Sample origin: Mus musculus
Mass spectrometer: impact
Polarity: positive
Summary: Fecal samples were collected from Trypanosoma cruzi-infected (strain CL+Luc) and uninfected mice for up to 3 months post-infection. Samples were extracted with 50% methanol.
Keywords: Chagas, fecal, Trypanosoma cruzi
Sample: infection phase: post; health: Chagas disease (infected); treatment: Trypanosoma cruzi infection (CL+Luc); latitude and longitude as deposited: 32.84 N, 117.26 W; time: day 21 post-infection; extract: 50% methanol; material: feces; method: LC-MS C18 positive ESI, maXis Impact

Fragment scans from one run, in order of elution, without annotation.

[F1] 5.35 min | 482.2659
{(335.1917 : 999), (353.2021 : 757), (289.1929 : 510), (176.1111 : 466), (158.1012 : 204), (317.1810 : 198), (188.1483 : 198), (336.1959 : 168), (169.1381 : 156), (75.0315 : 145), (354.2045 : 136), (162.1170 : 132), (335.2408 : 113), (245.1662 : 107), (444.2926 : 103), (290.1960 : 101), (279.1718 : 89), (241.1595 : 89)}

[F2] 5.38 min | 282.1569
{(223.1206 : 999), (214.1166 : 607), (232.1273 : 418), (205.1128 : 268), (215.1235 : 251), (189.0920 : 212), (195.1089 : 166), (224.1270 : 159), (145.1040 : 147), (157.1036 : 147), (159.1218 : 146), (186.1019 : 136), (206.1194 : 124), (133.1041 : 121), (180.0843 : 118), (95.0895 : 115), (187.1070 : 106), (161.1369 : 106)}

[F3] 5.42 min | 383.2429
{(383.2431 : 999), (350.3083 : 646), (346.2781 : 579), (363.3031 : 425), (151.0796 : 361), (367.3332 : 344), (163.0795 : 325), (275.2043 : 235), (292.2302 : 191), (72.0862 : 178), (135.0844 : 133), (347.2812 : 114), (381.3135 : 109), (175.1149 : 107), (247.2073 : 103), (351.3117 : 103), (147.0846 : 102), (95.0902 : 101)}

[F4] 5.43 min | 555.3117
{(555.3116 : 999), (333.2089 : 228), (85.0329 : 208), (130.0903 : 135), (144.1057 : 118), (274.1143 : 82), (119.0897 : 78), (122.0311 : 75), (189.1678 : 65), (334.2096 : 64), (164.0419 : 63), (203.1832 : 61), (454.3014 : 54), (133.1060 : 53), (183.0687 : 49), (426.2691 : 46), (457.3317 : 44), (130.0533 : 42)}

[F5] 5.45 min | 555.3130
{(555.3119 : 999), (333.2099 : 244), (85.0332 : 223), (455.3158 : 183), (144.1060 : 158), (131.0744 : 138), (130.0909 : 125), (274.1147 : 79), (457.3279 : 71), (334.2124 : 64), (189.1680 : 62), (183.0688 : 62), (119.0904 : 61), (122.0303 : 58), (203.1826 : 57), (133.1059 : 50), (378.2653 : 50), (456.3203 : 44)}

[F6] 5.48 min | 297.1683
{(174.0949 : 999), (203.1158 : 734), (123.0488 : 674), (154.0802 : 448), (191.0642 : 327), (232.1376 : 284), (153.0729 : 220), (209.0723 : 216), (249.1046 : 195), (134.0638 : 187), (135.1217 : 173), (81.0758 : 170), (133.0220 : 157), (151.0318 : 150), (145.0751 : 147), (133.1032 : 110), (201.1017 : 107), (231.0923 : 106)}

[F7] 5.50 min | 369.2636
{(369.2650 : 999), (355.2676 : 254), (159.1214 : 151), (147.1218 : 149), (161.1384 : 106), (145.1053 : 96), (105.0760 : 87), (135.1216 : 85), (133.1040 : 83), (325.2031 : 82), (213.1679 : 76), (367.2480 : 67), (107.0897 : 65), (119.0886 : 59), (173.1365 : 58), (81.0748 : 57), (185.1360 : 50), (121.1043 : 50)}

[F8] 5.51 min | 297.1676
{(203.1155 : 999), (174.0952 : 945), (123.0488 : 673), (154.0782 : 446), (232.1362 : 418), (153.0717 : 255), (191.0640 : 224), (209.0712 : 216), (249.1047 : 186), (145.0752 : 174), (134.0623 : 146), (105.0739 : 123), (277.1828 : 114), (125.0582 : 113), (160.0604 : 94), (181.0847 : 93), (289.1327 : 93), (95.0897 : 86)}

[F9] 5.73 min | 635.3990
{(635.3993 : 999), (563.3787 : 199), (564.3816 : 61), (565.3848 : 11)}

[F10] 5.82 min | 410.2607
{(355.2656 : 999), (309.2618 : 744), (145.1053 : 305), (215.1824 : 277), (373.2797 : 256), (147.1210 : 220), (149.1350 : 220), (356.2639 : 215), (161.1373 : 208), (213.1670 : 207), (357.2781 : 206), (337.2558 : 194), (392.2495 : 176), (310.2655 : 171), (121.1053 : 165), (201.1668 : 159), (159.1199 : 158), (133.1062 : 156)}

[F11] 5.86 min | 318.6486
{(282.0322 : 999), (264.0205 : 464), (256.0525 : 385), (222.0107 : 375), (238.0429 : 285), (254.0356 : 255), (203.9983 : 204), (159.1197 : 196), (240.0209 : 182), (95.0912 : 174), (135.1212 : 148), (210.0453 : 146), (119.0907 : 145), (246.0074 : 143), (133.1059 : 136), (300.0421 : 122), (107.0911 : 120), (220.0328 : 120)}

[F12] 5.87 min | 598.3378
{(162.0590 : 999), (208.0637 : 945), (355.2657 : 810), (190.0534 : 639), (146.0643 : 579), (462.2693 : 459), (356.2697 : 271), (337.2545 : 247), (463.2736 : 114), (209.0664 : 105), (163.0612 : 102), (191.0583 : 96), (319.2465 : 82), (245.1555 : 77), (227.1465 : 76), (126.0260 : 65), (213.1667 : 61), (338.2576 : 59)}

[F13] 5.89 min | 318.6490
{(282.0317 : 999), (264.0215 : 498), (256.0527 : 398), (222.0112 : 357), (238.0396 : 294), (203.9980 : 232), (254.0359 : 230), (147.1205 : 217), (220.0316 : 202), (300.0422 : 174), (109.1060 : 173), (133.1042 : 166), (246.0120 : 165), (283.0345 : 158), (228.0578 : 156), (107.0900 : 151), (121.1035 : 151), (145.1038 : 148)}

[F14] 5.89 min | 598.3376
{(208.0642 : 999), (162.0583 : 989), (355.2652 : 890), (462.2685 : 723), (190.0531 : 670), (146.0633 : 515), (337.2547 : 391), (356.2699 : 247), (463.2704 : 164), (319.2439 : 119), (209.0687 : 111), (163.0619 : 106), (126.0261 : 102), (227.1488 : 97), (338.2531 : 90), (191.0564 : 85), (213.1658 : 80), (199.1509 : 65)}

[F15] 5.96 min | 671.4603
{(131.0742 : 999), (669.4886 : 231), (117.0952 : 156), (103.0793 : 154), (132.0776 : 115), (357.2791 : 81), (536.2328 : 72), (175.1356 : 70), (189.1156 : 59), (669.3880 : 35), (99.0838 : 35), (233.1763 : 29), (358.2860 : 24), (668.4783 : 22), (180.1040 : 20)}

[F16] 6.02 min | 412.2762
{(357.2807 : 999), (358.2850 : 220), (247.1729 : 150), (215.1834 : 143), (135.1207 : 137), (147.1208 : 135), (149.1372 : 130), (175.1522 : 115), (107.0902 : 114), (161.1361 : 109), (121.1053 : 103), (221.1571 : 102), (201.1675 : 99), (133.1051 : 98), (395.2290 : 94), (109.1052 : 89), (119.0888 : 84), (275.2032 : 77)}

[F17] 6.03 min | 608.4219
{(357.2817 : 999), (449.2595 : 419), (358.2849 : 280), (467.2691 : 219), (431.2491 : 155), (447.2442 : 136), (450.2622 : 118), (468.2721 : 52), (359.2886 : 42), (432.2531 : 42), (339.2708 : 40), (465.2537 : 40), (247.1726 : 38), (413.2393 : 37), (412.2757 : 36), (215.1829 : 36), (195.1418 : 32), (448.2482 : 32)}

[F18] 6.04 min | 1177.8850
{(357.2815 : 999), (358.2848 : 251), (375.2920 : 181), (785.5939 : 128), (786.5975 : 69), (339.2710 : 50), (376.2956 : 48), (359.2878 : 33), (767.5831 : 27)}

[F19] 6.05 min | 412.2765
{(357.2820 : 999), (358.2849 : 277), (135.1209 : 221), (147.1205 : 204), (161.1368 : 190), (215.1844 : 170), (175.1515 : 133), (149.1360 : 131), (95.0903 : 120), (133.1050 : 114), (109.1046 : 112), (195.1422 : 108), (163.1521 : 107), (107.0903 : 103), (395.2262 : 103), (121.1041 : 102), (247.1715 : 100), (275.2034 : 93)}

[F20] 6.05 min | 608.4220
{(357.2815 : 999), (449.2600 : 432), (358.2853 : 262), (467.2699 : 205), (431.2487 : 138), (447.2444 : 126), (450.2625 : 118), (468.2741 : 50), (359.2888 : 44), (432.2513 : 41), (215.1822 : 38), (275.2056 : 36), (135.1212 : 36), (413.2391 : 35), (247.1733 : 33), (339.2707 : 33), (221.1589 : 33), (465.2535 : 33)}

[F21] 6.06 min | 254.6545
{(225.1354 : 999), (105.0737 : 906), (130.0509 : 773), (107.0895 : 752), (170.0817 : 746), (109.1051 : 678), (119.0903 : 665), (93.0743 : 631), (217.0789 : 599), (95.0904 : 575), (143.0597 : 541), (177.0904 : 518), (207.0564 : 514), (203.0624 : 456), (121.1049 : 454), (81.0741 : 445), (193.0410 : 415), (91.0590 : 392)}

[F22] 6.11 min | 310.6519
{(266.0374 : 999), (248.0268 : 464), (240.0578 : 337), (238.0407 : 331), (220.0340 : 300), (222.0467 : 224), (230.0157 : 210), (123.0478 : 189), (202.0216 : 183), (267.0411 : 174), (284.0473 : 170), (204.0378 : 160), (145.1063 : 158), (186.0271 : 140), (147.1207 : 134), (105.0754 : 125), (161.1377 : 125), (95.0911 : 109)}

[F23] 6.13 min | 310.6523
{(266.0367 : 999), (248.0275 : 456), (238.0421 : 439), (240.0588 : 390), (220.0310 : 315), (202.0189 : 227), (204.0370 : 206), (284.0479 : 202), (123.0473 : 181), (230.0178 : 173), (267.0389 : 159), (222.0472 : 158), (145.1049 : 145), (227.1814 : 133), (186.0266 : 121), (184.0105 : 119), (105.0740 : 110), (147.1211 : 90)}

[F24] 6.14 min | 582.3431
{(146.0638 : 999), (192.0691 : 702), (355.2656 : 651), (174.0590 : 610), (356.2702 : 184), (193.0723 : 133), (147.0671 : 86), (175.0613 : 63), (357.2779 : 49), (245.1563 : 44), (579.8203 : 40), (128.0539 : 37), (273.1895 : 32), (337.2547 : 31), (227.1463 : 29), (213.1676 : 27), (580.3151 : 25), (149.1369 : 24)}

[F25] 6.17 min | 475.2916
{(475.2918 : 999), (449.2597 : 818), (431.2482 : 605), (467.2718 : 443), (149.0991 : 272), (413.2390 : 232), (450.2642 : 224), (473.3242 : 209), (439.2831 : 189), (432.2539 : 181), (439.7790 : 141), (306.2856 : 135), (189.1312 : 124), (473.3594 : 117), (184.0786 : 115), (447.2465 : 108), (468.2737 : 94), (414.2395 : 83)}

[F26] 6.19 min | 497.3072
{(497.3093 : 999), (495.3089 : 247), (461.2959 : 179), (461.7935 : 161), (449.2582 : 102), (333.2420 : 87), (367.2183 : 79), (431.2495 : 72), (467.2690 : 69), (353.2047 : 61), (184.0761 : 59), (201.0989 : 55), (385.2328 : 54), (462.2957 : 50), (462.2634 : 47), (335.2007 : 40), (175.1517 : 38), (433.2814 : 38)}

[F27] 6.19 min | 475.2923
{(475.2939 : 999), (449.2600 : 918), (431.2483 : 513), (467.2691 : 402), (413.2373 : 260), (439.2816 : 233), (473.3271 : 199), (149.1015 : 189), (450.2617 : 162), (468.2723 : 132), (432.2555 : 129), (447.2376 : 112), (395.2234 : 100), (337.2768 : 99), (306.2784 : 91), (414.2405 : 91), (337.2086 : 80), (357.2826 : 79)}

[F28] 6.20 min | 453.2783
{(453.2802 : 999), (450.4075 : 521), (357.2803 : 354), (100.0803 : 243), (451.4103 : 226), (415.2777 : 189), (431.2470 : 185), (397.3091 : 173), (161.1365 : 171), (449.2643 : 168), (413.2399 : 144), (201.1000 : 140), (109.1044 : 133), (147.1222 : 126), (417.2671 : 102), (107.0886 : 101), (230.1224 : 99), (135.1196 : 92)}

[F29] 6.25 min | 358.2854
{(133.1055 : 999), (215.1833 : 891), (147.1214 : 831), (135.1209 : 826), (149.1367 : 748), (161.1375 : 737), (109.1059 : 726), (107.0898 : 667), (175.1525 : 666), (119.0897 : 659), (247.1744 : 586), (95.0898 : 575), (201.1678 : 569), (105.0746 : 528), (121.1055 : 505), (358.2841 : 502), (159.1209 : 491), (221.1582 : 434)}

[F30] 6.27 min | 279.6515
{(184.0777 : 999), (104.1105 : 502), (225.1375 : 470), (216.9819 : 355), (125.0041 : 340), (136.9352 : 331), (131.0050 : 319), (95.0902 : 307), (180.9608 : 302), (93.0742 : 277), (107.0891 : 269), (198.9692 : 264), (112.9950 : 256), (190.9676 : 239), (172.9564 : 238), (81.0758 : 232), (109.1053 : 219), (170.0809 : 216)}

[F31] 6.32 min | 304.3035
{(91.0588 : 999), (212.2413 : 895), (304.3033 : 703), (213.2448 : 123), (92.0620 : 70)}

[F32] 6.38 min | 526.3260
{(526.3243 : 999), (490.3131 : 417), (490.8167 : 264), (131.0742 : 98), (230.1187 : 79), (491.3202 : 71), (201.0999 : 62), (165.0961 : 52), (132.1076 : 46), (142.0324 : 45), (429.2057 : 44), (103.0805 : 31), (259.1403 : 27), (449.2560 : 27), (447.2308 : 25), (133.0893 : 25), (149.1359 : 24), (467.2635 : 24)}

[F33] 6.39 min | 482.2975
{(482.3003 : 999), (446.2884 : 330), (437.2652 : 304), (446.7888 : 225), (149.0996 : 102), (201.1037 : 94), (308.2983 : 74), (463.2830 : 63), (479.2805 : 60), (397.2761 : 59), (435.2466 : 59), (131.0728 : 57), (447.2906 : 57), (339.2695 : 54), (465.2928 : 51), (411.3230 : 49), (145.1059 : 48), (480.3179 : 44)}

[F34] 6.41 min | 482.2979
{(482.2988 : 999), (446.2870 : 209), (446.7889 : 113), (437.2628 : 112), (149.0991 : 96), (308.2970 : 95), (201.0990 : 90), (447.2925 : 81), (189.1302 : 61), (131.0748 : 60), (397.2711 : 56), (174.0953 : 45), (181.0827 : 43), (230.1213 : 42), (103.0784 : 37), (480.2854 : 34), (309.2992 : 34), (135.1178 : 32)}

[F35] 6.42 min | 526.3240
{(526.3239 : 999), (490.3141 : 302), (490.8160 : 176), (131.0744 : 101), (491.3116 : 48), (201.1014 : 46), (142.0311 : 38), (259.1421 : 31), (230.1206 : 29), (165.0938 : 28), (313.1854 : 24), (429.2177 : 22), (411.1951 : 22), (523.3250 : 21), (194.1093 : 20), (149.1391 : 20), (223.1241 : 18), (133.1028 : 17)}

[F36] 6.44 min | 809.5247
{(809.5237 : 999), (737.5021 : 35), (738.5106 : 14), (131.0737 : 10), (415.2839 : 5)}

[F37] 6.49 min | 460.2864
{(460.2848 : 999), (151.0792 : 634), (149.0994 : 297), (191.1121 : 168), (205.1239 : 103), (189.1301 : 101), (109.1062 : 84), (159.1194 : 82), (424.2806 : 82), (107.0902 : 69), (152.0819 : 67), (165.0915 : 66), (173.1344 : 57), (249.1036 : 54), (190.1368 : 50), (429.2365 : 48), (149.1380 : 47), (175.1499 : 46)}

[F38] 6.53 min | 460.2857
{(460.2859 : 999), (149.1000 : 631), (151.0787 : 630), (189.1314 : 249), (191.1122 : 181), (205.1243 : 138), (133.1082 : 128), (135.0876 : 115), (145.1058 : 114), (149.1393 : 90), (109.1053 : 83), (161.1392 : 76), (163.1150 : 71), (201.1692 : 71), (147.1204 : 67), (81.0762 : 66), (121.1071 : 65), (189.1685 : 65)}

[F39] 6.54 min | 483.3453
{(483.3453 : 999), (481.3288 : 148), (126.0267 : 25), (184.0788 : 24), (446.2948 : 23), (423.3287 : 17), (241.1573 : 14), (149.0976 : 14), (163.1526 : 14), (175.1537 : 14), (446.7870 : 14), (147.1218 : 13), (411.3375 : 13), (123.0479 : 12), (177.1174 : 12), (185.1355 : 12), (309.2982 : 12)}

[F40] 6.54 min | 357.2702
{(147.1214 : 999), (109.1062 : 918), (247.1771 : 781), (119.0892 : 624), (107.0885 : 512), (159.1201 : 508), (161.1348 : 491), (179.0389 : 482), (163.1527 : 401), (123.1214 : 389), (135.1233 : 384), (133.1039 : 380), (149.1347 : 346), (217.0798 : 333)}

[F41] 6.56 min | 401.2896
{(401.2896 : 999), (159.1217 : 159), (147.1213 : 92), (149.1351 : 77), (133.1050 : 76), (107.0895 : 75), (145.1053 : 71), (161.1359 : 68), (109.1057 : 54), (81.0750 : 51), (173.1395 : 45), (105.0726 : 42), (330.2101 : 42), (329.2042 : 40), (383.3361 : 40), (201.1686 : 38), (135.1214 : 37), (365.3194 : 37)}

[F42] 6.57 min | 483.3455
{(483.3464 : 999), (481.3295 : 94), (481.2955 : 59), (446.2862 : 24), (159.1204 : 17), (232.1506 : 15), (184.0770 : 14), (333.2410 : 12), (89.0669 : 12), (464.2823 : 11), (397.2676 : 10), (335.1906 : 10), (437.2691 : 9)}

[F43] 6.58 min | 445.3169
{(445.3158 : 999), (149.0994 : 982), (189.1313 : 583), (203.1450 : 99), (175.1157 : 88), (190.1343 : 87), (121.1057 : 84), (150.1032 : 83), (109.1047 : 75), (425.3438 : 56), (135.1212 : 55), (147.1222 : 50), (95.0886 : 48), (215.1812 : 46), (145.1063 : 45), (173.1357 : 43), (151.0778 : 43), (215.1463 : 38)}

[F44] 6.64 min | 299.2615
{(95.0900 : 999), (121.1061 : 580), (81.0751 : 539), (109.1061 : 500), (107.0900 : 492), (83.0904 : 478), (135.1209 : 448), (133.1059 : 397), (147.1216 : 390), (149.1364 : 365), (91.0591 : 362), (93.0744 : 360), (97.1048 : 342), (119.0895 : 303), (161.1350 : 291), (105.0743 : 286), (163.1513 : 238), (69.0755 : 227)}

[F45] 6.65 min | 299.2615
{(95.0900 : 999), (81.0746 : 654), (109.1054 : 574), (93.0742 : 446), (133.1053 : 445), (97.1056 : 397), (121.1054 : 363), (107.0899 : 354), (147.1214 : 341), (135.1219 : 330), (83.0910 : 327), (149.1363 : 316), (119.0894 : 303), (123.1211 : 287), (163.1528 : 284), (79.0597 : 272), (105.0745 : 251), (91.0584 : 242)}

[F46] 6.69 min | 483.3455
{(483.3469 : 999), (481.2978 : 301), (481.3286 : 218), (184.0768 : 74), (149.1004 : 62), (201.1020 : 39), (331.2246 : 35), (333.2408 : 34), (480.3436 : 31), (463.2825 : 28), (104.1095 : 26), (464.2818 : 26), (355.2164 : 26), (337.2097 : 25), (131.0759 : 24), (126.0232 : 22), (86.1014 : 21), (125.0037 : 21)}

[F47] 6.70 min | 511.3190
{(511.3186 : 999), (475.3082 : 214), (475.8090 : 110), (131.0730 : 53), (476.3158 : 43), (201.0991 : 26), (230.1182 : 22), (259.1389 : 22), (117.0944 : 22), (482.3163 : 21), (509.3199 : 19), (439.1639 : 16), (175.1372 : 16), (509.2542 : 16), (103.0818 : 15), (337.2060 : 15), (210.1065 : 15), (361.1846 : 14)}

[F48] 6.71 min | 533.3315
{(533.3315 : 999), (497.3231 : 199), (497.8219 : 88), (498.3246 : 58), (131.0741 : 50), (201.0989 : 34), (531.3611 : 28), (181.0860 : 26), (230.1225 : 24), (133.0913 : 19), (117.0944 : 16), (504.3258 : 16), (498.8320 : 15), (504.8262 : 14), (103.0813 : 14), (259.1412 : 14), (288.1639 : 13), (369.2176 : 13)}

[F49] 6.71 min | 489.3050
{(489.3058 : 999), (487.3758 : 317), (453.2957 : 166), (486.3612 : 126), (453.7962 : 64), (454.3011 : 50), (230.1198 : 41), (487.2434 : 32), (117.0953 : 31), (189.0948 : 30), (173.1381 : 29), (147.1181 : 28), (131.0739 : 27), (143.0887 : 27), (487.3037 : 26), (201.1015 : 25), (103.0777 : 25), (194.1152 : 22)}

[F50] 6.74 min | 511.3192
{(511.3184 : 999), (475.3090 : 108), (475.8070 : 53), (131.0754 : 31), (117.0938 : 25), (355.2162 : 25), (476.3140 : 22), (509.2922 : 20), (361.1856 : 19), (230.1243 : 18), (87.0488 : 18), (482.3199 : 18), (175.1386 : 17), (477.2716 : 17), (303.1405 : 17), (482.8226 : 16), (419.2261 : 12), (259.1417 : 12)}

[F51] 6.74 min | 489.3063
{(489.3050 : 999), (487.3751 : 325), (453.2942 : 96), (486.3640 : 80), (117.0954 : 53), (122.0293 : 52), (131.0760 : 45), (487.3072 : 41), (460.8062 : 31), (201.0983 : 29), (355.2157 : 29), (453.7931 : 22), (487.2614 : 21), (454.2987 : 21), (174.0928 : 18)}

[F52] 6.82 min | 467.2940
{(467.2937 : 999), (465.2987 : 416), (292.3031 : 176), (149.0987 : 156), (427.2821 : 128), (189.1311 : 125), (293.3093 : 87), (123.1217 : 63), (230.1244 : 57), (98.9886 : 53), (194.1080 : 53)}

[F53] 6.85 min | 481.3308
{(481.3294 : 999), (184.0763 : 78), (104.1114 : 73), (317.2502 : 69), (125.0031 : 42), (224.0939 : 40), (445.2768 : 36), (479.3147 : 32), (187.0405 : 29), (165.0954 : 24), (318.2491 : 20), (479.2854 : 18), (86.1005 : 15), (205.1263 : 15), (95.0904 : 15), (188.0395 : 14), (343.2245 : 14), (181.0270 : 14)}

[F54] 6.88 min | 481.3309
{(481.3292 : 999), (317.2458 : 104), (184.0770 : 87), (104.1113 : 64), (445.2805 : 56), (187.0383 : 39), (125.0036 : 35), (240.1032 : 28), (224.0971 : 25), (135.0854 : 25), (446.2658 : 24), (445.7816 : 22), (355.2130 : 21), (479.3101 : 20), (315.2261 : 19), (254.2070 : 18), (175.1533 : 18), (479.2309 : 18)}

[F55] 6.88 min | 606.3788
{(606.3795 : 999), (570.3708 : 329), (570.8681 : 189), (131.0742 : 144), (571.3738 : 92), (230.1191 : 33), (142.9418 : 29), (571.8756 : 28), (201.1001 : 28), (103.0788 : 25), (259.1425 : 24), (288.1646 : 22), (539.2695 : 22), (557.2846 : 22), (355.2158 : 21), (154.9355 : 20), (603.3924 : 20), (540.2776 : 19)}

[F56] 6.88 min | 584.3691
{(584.3666 : 999), (548.3569 : 274), (548.8557 : 182), (131.0749 : 99), (549.3618 : 83), (201.1008 : 33), (103.0801 : 30), (259.1408 : 22), (132.0759 : 20), (230.1245 : 19), (519.3240 : 19), (549.8583 : 18), (355.2184 : 14), (537.3580 : 13), (214.0490 : 13), (548.2610 : 12), (517.3176 : 11), (189.1137 : 11)}

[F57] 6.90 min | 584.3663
{(584.3660 : 999), (548.3553 : 277), (548.8566 : 123), (131.0748 : 116), (549.3568 : 50), (230.1205 : 35), (259.1417 : 30), (288.1620 : 29), (201.1023 : 27), (103.0795 : 19), (133.0914 : 16), (327.1818 : 16), (549.8582 : 15), (175.1358 : 12), (537.3544 : 12), (519.3318 : 12), (177.1137 : 11), (117.0943 : 10)}

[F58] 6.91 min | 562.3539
{(562.3519 : 999), (526.3414 : 298), (526.8446 : 170), (131.0745 : 92), (527.3463 : 76), (201.0998 : 45), (288.1606 : 30), (230.1208 : 30), (491.3103 : 26), (259.1394 : 25), (103.0789 : 23), (429.2976 : 16), (146.0648 : 13), (443.2658 : 12), (527.8377 : 12), (559.3416 : 11), (313.2071 : 11), (355.2137 : 11)}

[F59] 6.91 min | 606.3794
{(606.3790 : 999), (570.3714 : 236), (570.8738 : 156), (131.0746 : 132), (571.3694 : 41), (259.1384 : 31), (571.8753 : 26), (103.0797 : 25), (142.9424 : 24), (201.1005 : 24), (603.4045 : 21), (230.1185 : 19), (190.9516 : 19), (189.1172 : 18), (132.0791 : 13), (293.2103 : 12), (604.3944 : 11), (421.2362 : 11)}

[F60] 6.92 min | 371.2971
{(147.1199 : 999), (133.1051 : 875), (135.1204 : 803), (121.1053 : 781), (149.1364 : 767), (201.1668 : 747), (107.0897 : 736), (161.1370 : 658), (105.0739 : 657), (119.0900 : 574), (215.1853 : 558), (95.0896 : 533), (175.1524 : 525), (163.1507 : 502), (109.1045 : 462), (145.1062 : 458), (211.1517 : 450), (187.1532 : 429)}
